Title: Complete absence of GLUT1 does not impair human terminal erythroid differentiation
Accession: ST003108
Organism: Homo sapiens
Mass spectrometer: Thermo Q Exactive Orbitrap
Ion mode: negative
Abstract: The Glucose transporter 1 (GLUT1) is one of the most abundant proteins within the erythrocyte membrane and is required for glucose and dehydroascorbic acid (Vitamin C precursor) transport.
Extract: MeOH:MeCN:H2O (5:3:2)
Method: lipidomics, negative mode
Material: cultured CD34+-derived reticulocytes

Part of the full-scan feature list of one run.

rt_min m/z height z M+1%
1.94 196.0972 1.1e4 - -
1.94 181.0862 1.1e4 - -
1.94 175.0868 1.0e4 - -
1.94 192.1023 9.2e3 - -
1.95 319.2279 1.1e5 1 22
1.95 526.6731 9.3e4 2 49
1.95 754.4519 2.6e4 1 35
1.95 507.3206 2.3e4 - -
1.95 437.2908 1.7e4 - -
1.95 251.2014 1.5e4 - -
1.95 211.9288 1.2e4 - -
1.96 387.0610 3.5e4 - -
1.96 323.1688 2.8e4 - -
1.96 321.2434 1.6e4 - -
1.96 162.0663 1.2e4 - -
1.96 262.1561 1.1e4 - -
1.96 370.9228 1.1e4 - -
1.96 219.1135 1.0e4 - -
1.96 815.1787 9.6e3 - -
1.96 293.2124 1.4e5 1 22
1.96 556.2429 1.9e4 - -
1.96 516.2730 1.5e4 - -
1.96 164.0707 1.3e4 - -
1.96 198.0766 1.3e4 - -
1.96 205.0977 1.1e4 - -
1.97 451.2703 1.0e5 - -
1.97 413.2909 1.3e4 - -
1.97 352.2262 1.1e4 - -
1.97 383.2804 9.9e3 - -
1.98 497.2912 1.1e5 1 33
1.98 291.1604 8.5e4 - -
1.98 509.2965 4.2e4 - -
1.98 913.4260 3.4e4 1 53
1.99 492.2197 1.3e5 2 56
1.99 519.2964 9.9e4 1 31
1.99 279.1638 8.9e4 1 18
1.99 985.4477 2.5e4 - -
1.99 519.2247 2.1e4 - -
1.99 501.6653 1.8e4 - -
1.99 594.3432 1.1e4 - -
1.99 201.1490 9.5e3 - -
2.00 211.1699 5.6e4 - -
2.00 257.2122 3.1e4 - -
2.00 506.3488 3.0e4 - -
2.00 520.2324 2.8e4 - -
2.00 321.2200 2.1e4 - -
2.00 267.0657 1.2e4 - -
2.00 701.3334 7.4e4 1 53
2.00 413.2099 5.7e4 - -
2.00 491.2118 3.4e4 - -
2.00 432.1793 3.3e4 - -
2.00 498.2196 2.2e4 - -
2.00 438.1772 2.0e4 - -
2.01 477.2139 6.2e4 2 38
2.01 183.0110 2.5e4 - -
2.01 543.2158 1.7e4 - -
2.01 458.2276 1.3e4 - -
2.01 1115.2132 1.2e4 - -
2.01 162.9389 1.2e4 - -
2.01 484.2221 1.1e4 - -
2.01 223.0819 1.1e4 - -
2.02 393.1720 4.6e4 - -
2.02 223.1699 4.1e4 - -
2.02 396.1459 3.4e4 - -
2.02 301.1811 3.3e4 - -
2.02 513.2333 3.1e4 - -
2.02 162.0603 2.5e4 - -
2.02 195.8546 1.3e4 - -
2.02 162.0186 1.1e4 - -
2.02 140.0818 1.1e4 - -
2.02 230.9770 9.6e3 - -
2.02 214.1081 9.5e3 - -
2.03 495.3809 1.6e5 1 31
2.03 619.2892 1.5e5 - -
2.03 485.2791 1.5e5 1 24
2.03 529.3051 9.3e4 1 26
2.03 498.3552 7.2e4 - -
2.03 573.3314 5.0e4 - -
2.03 435.3592 4.8e4 - -
2.03 512.2354 4.5e4 2 48
2.03 228.9789 2.9e4 - -
2.03 617.3574 2.7e4 - -
2.03 514.6729 2.7e4 2 46
2.03 182.9206 2.3e4 - -
2.03 505.2279 1.4e4 - -
2.03 201.9053 1.3e4 - -
2.03 329.1609 1.1e4 - -
2.03 146.0812 1.0e4 - -
2.03 229.1807 9.9e3 - -
2.04 364.2260 7.1e4 - -
2.04 180.9227 3.4e4 - -
2.04 325.0786 3.0e4 - -
2.04 445.2960 2.2e4 - -
2.04 216.8533 1.3e4 - -
2.04 197.0814 9.9e3 - -
2.05 420.2427 3.5e4 - -
2.05 481.2576 2.2e4 - -
2.05 489.3432 1.9e4 - -
2.05 373.0454 1.8e4 - -
2.05 376.9877 1.2e4 - -
2.05 299.1499 1.0e4 - -
2.05 135.8935 1.0e4 - -
2.05 211.0972 9.0e3 - -
2.05 347.2229 5.3e4 - -
2.05 544.3051 3.5e4 1 31
2.05 623.1648 2.1e4 - -
2.05 377.9856 1.0e4 - -
2.06 392.1481 4.2e4 - -
2.06 457.1908 3.8e4 - -
2.06 408.1428 3.3e4 - -
2.06 407.2653 2.5e4 - -
2.07 555.2730 7.6e4 - -
2.07 429.3010 5.9e4 - -
2.07 620.2927 4.4e4 - -
2.07 547.3065 2.8e4 - -
2.07 706.4116 2.4e4 - -
2.07 385.1872 1.5e4 - -
2.07 426.0225 1.2e4 - -
2.07 429.3334 1.2e5 1 26
2.07 595.2894 3.7e4 - -
2.07 554.2889 2.6e4 - -
2.07 299.2229 2.4e4 - -
2.07 445.3172 1.7e4 - -
2.07 648.1679 1.4e4 - -
2.08 421.2267 9.2e4 1 20
2.08 306.0767 7.0e4 - -
2.08 495.3684 5.5e4 - -
2.08 321.2436 4.4e4 - -
2.08 675.1868 3.5e4 - -
2.08 375.2906 2.9e4 - -
2.08 337.1846 2.3e4 - -
2.08 249.1859 2.0e4 - -
2.08 237.1130 1.5e4 - -
2.08 690.1788 1.4e4 - -
2.08 208.1087 1.2e4 - -
2.08 754.4526 1.2e4 - -
2.08 200.1286 1.2e4 - -
2.08 508.6728 1.2e4 - -
2.08 383.2807 1.1e4 - -
2.08 345.2436 1.0e4 - -
2.09 352.1158 4.8e4 - -
2.09 368.1114 3.7e4 - -
2.09 323.1898 3.6e4 - -
2.09 585.3437 2.2e4 - -
2.09 381.1134 1.1e4 - -
2.10 539.3381 9.7e4 1 36
2.10 761.3909 7.3e4 1 48
2.10 611.0370 7.2e4 - -
2.10 281.1736 3.1e4 - -
2.10 691.2178 3.1e4 - -
2.10 556.2768 2.6e4 - -
2.10 235.1701 1.8e4 - -
2.10 602.3324 1.5e4 - -
2.10 1159.1686 1.4e4 - -
2.11 498.2629 1.7e5 - -
2.11 365.2332 1.6e5 1 23
2.11 567.2967 1.0e5 1 39
2.11 333.1561 8.7e4 - -
2.11 220.1464 4.0e4 - -
2.11 333.2437 3.5e4 - -
2.11 526.3150 3.4e4 - -
2.11 1175.1799 1.4e4 - -
2.11 223.0819 1.3e4 - -
2.11 248.1736 1.2e4 - -
2.11 213.1240 9.2e3 - -
2.11 694.3582 6.6e4 - -
2.11 940.5754 4.6e4 1 58
2.11 251.1289 1.2e4 - -
2.11 367.2855 1.1e4 - -
2.11 1157.1681 1.1e4 - -
2.11 185.9105 9.9e3 - -
2.12 561.2509 2.3e4 - -
2.12 570.3223 1.9e4 - -
2.12 254.2205 1.8e4 - -
2.12 143.9902 1.7e4 - -
2.12 457.2355 1.5e4 - -
2.12 893.1564 1.3e4 - -
2.12 229.1083 1.2e4 - -
2.12 201.1490 1.1e4 - -
2.12 202.1078 1.0e4 - -
2.13 674.1837 8.0e4 - -
2.13 690.2148 6.9e4 - -
2.13 312.0855 4.0e4 - -
2.13 904.5565 3.0e4 1 61
2.13 341.2697 2.9e4 - -
2.13 474.2624 2.0e4 - -
2.13 151.0390 1.0e4 - -
2.14 665.3077 4.9e4 - -
2.14 367.2156 2.6e4 - -
2.14 632.1727 2.4e4 1 55
2.14 622.3360 1.8e4 - -
2.14 249.8918 1.8e4 - -
2.14 451.2064 1.5e4 - -
2.14 908.5874 1.4e4 - -
2.14 340.1162 1.1e4 - -
2.14 243.1964 9.4e3 - -
2.15 217.8777 1.6e5 - -
2.15 339.1395 1.4e5 2 34
2.15 209.9485 1.1e5 1 14
2.15 283.2280 8.3e4 1 18
